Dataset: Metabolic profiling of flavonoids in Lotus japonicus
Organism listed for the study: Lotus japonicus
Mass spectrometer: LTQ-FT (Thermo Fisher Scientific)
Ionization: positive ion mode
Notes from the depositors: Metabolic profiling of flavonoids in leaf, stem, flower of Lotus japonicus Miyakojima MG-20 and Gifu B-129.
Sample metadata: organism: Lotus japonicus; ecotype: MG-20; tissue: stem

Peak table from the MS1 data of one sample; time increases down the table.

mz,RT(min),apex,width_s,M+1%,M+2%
250.2103,0.16,4.5e4,13,9,-
267.2370,0.16,2.5e4,11,-,-
253.2213,0.16,1.9e4,10,-,-
295.2684,0.20,1.2e5,26,-,-
253.2212,0.29,2.2e4,12,-,-
294.2612,0.36,4.6e4,21,-,-
250.2103,0.37,4.3e4,8,-,-
322.2965,0.39,3.6e4,8,-,-
322.2965,0.53,3.4e4,8,-,-
295.2684,0.55,1.1e5,11,-,-
322.2964,0.67,3.8e4,9,-,-
295.2683,0.69,1.0e5,3,-,-
308.2708,0.69,1.9e4,7,-,-
253.2213,0.71,2.0e4,50,-,-
267.2370,0.81,2.8e4,16,9,-
308.2709,0.81,2.1e4,14,-,-
377.0430,0.87,4.4e4,279,-,-
250.2104,0.91,4.6e4,29,-,-
322.2965,0.94,3.6e4,12,-,-
250.2104,0.99,4.1e4,18,-,-
267.2370,1.28,2.7e4,41,-,-
322.2964,1.35,3.4e4,11,-,-
250.2104,1.39,4.2e4,12,8,-
322.2965,1.42,3.2e4,20,24,-
308.2709,1.42,2.2e4,14,-,-
253.2213,1.44,2.0e4,16,-,-
250.2103,1.49,4.0e4,6,11,-
379.0401,1.51,4.2e4,278,-,-
1146.7616,1.51,3.2e4,253,69,25
253.2213,1.62,2.0e4,43,-,-
271.1890,1.65,1.2e5,8,-,-
1124.6887,1.68,3.7e4,272,-,-
380.0337,1.70,8.8e4,279,-,-
271.1890,1.72,1.3e5,6,-,-
267.2370,1.76,2.5e4,5,-,-
322.2965,1.83,3.3e4,9,-,-
267.2370,1.83,2.5e4,8,-,-
267.2370,1.96,2.7e4,7,-,-
322.2965,1.98,2.7e4,13,-,-
252.2178,2.04,1.3e5,4,-,-
295.2684,2.06,9.4e4,10,-,-
250.2103,2.06,4.1e4,9,-,-
252.2179,2.12,1.3e5,26,-,-
250.2104,2.14,4.1e4,11,-,-
810.4189,2.19,1.2e5,274,89,-
470.3591,2.19,4.7e4,274,-,-
322.2965,2.29,2.9e4,16,-,-
1118.7298,2.33,2.1e4,269,-,-
250.2103,2.42,4.1e4,11,8,-
250.2103,2.48,3.7e4,8,9,-
322.2964,2.48,2.8e4,15,-,-
267.2370,2.48,2.7e4,42,-,-
253.2213,2.77,2.0e4,21,-,-
322.2965,2.79,2.9e4,13,-,-
811.4221,2.87,4.5e4,274,9,-
322.2965,3.00,3.0e4,18,-,-
250.2103,3.16,3.9e4,11,10,-
250.2103,3.31,3.8e4,7,-,-
267.2370,3.37,2.5e4,48,-,-
295.2684,3.39,8.1e4,8,-,-
250.2104,3.55,3.9e4,15,-,-
295.2684,3.63,7.9e4,8,-,-
250.2104,3.67,3.8e4,9,-,-
322.2965,3.67,2.7e4,33,-,-
295.2683,3.75,7.5e4,4,-,-
610.2869,3.78,7.6e4,295,-,-
252.2179,3.90,1.3e5,21,-,-
250.2104,3.90,3.8e4,21,-,-
308.2709,3.90,1.9e4,6,-,-
322.2965,3.98,2.7e4,23,-,-
295.2684,4.03,8.6e4,18,-,-
308.2709,4.04,2.0e4,11,-,-
267.2370,4.25,2.1e4,3,-,-
1101.7026,4.29,2.5e4,265,-,-
322.2964,4.32,2.7e4,11,-,-
1123.6853,4.34,5.5e4,272,-,-
267.2370,4.34,2.2e4,8,-,-
295.2683,4.37,8.7e4,5,-,-
271.1890,4.47,1.3e5,58,15,-
250.2103,4.58,4.0e4,23,9,-
295.2684,4.61,8.6e4,13,-,-
267.2370,4.61,2.3e4,15,-,-
294.2612,4.64,3.1e4,20,-,-
253.2213,4.64,2.0e4,36,-,-
267.2370,4.68,2.2e4,9,-,-
674.1339,4.69,2.4e4,22,31,45
322.2965,4.71,3.3e4,23,-,-
280.9939,4.72,6.2e4,4,-,-
333.1597,4.77,1.3e5,5,-,-
265.0166,4.77,6.7e4,5,-,-
255.9451,4.77,4.7e4,5,-,-
296.9718,4.79,9.5e4,6,-,-
295.2684,4.79,8.7e4,21,14,-
291.1126,4.79,4.4e4,6,-,-
252.2179,4.82,1.2e5,16,-,-
570.3279,4.82,2.8e4,16,-,-
257.9781,4.83,5.1e4,6,-,-
265.0166,4.85,9.5e4,5,-,-
255.9451,4.86,8.6e4,6,-,-
273.9558,4.86,2.1e4,7,-,-
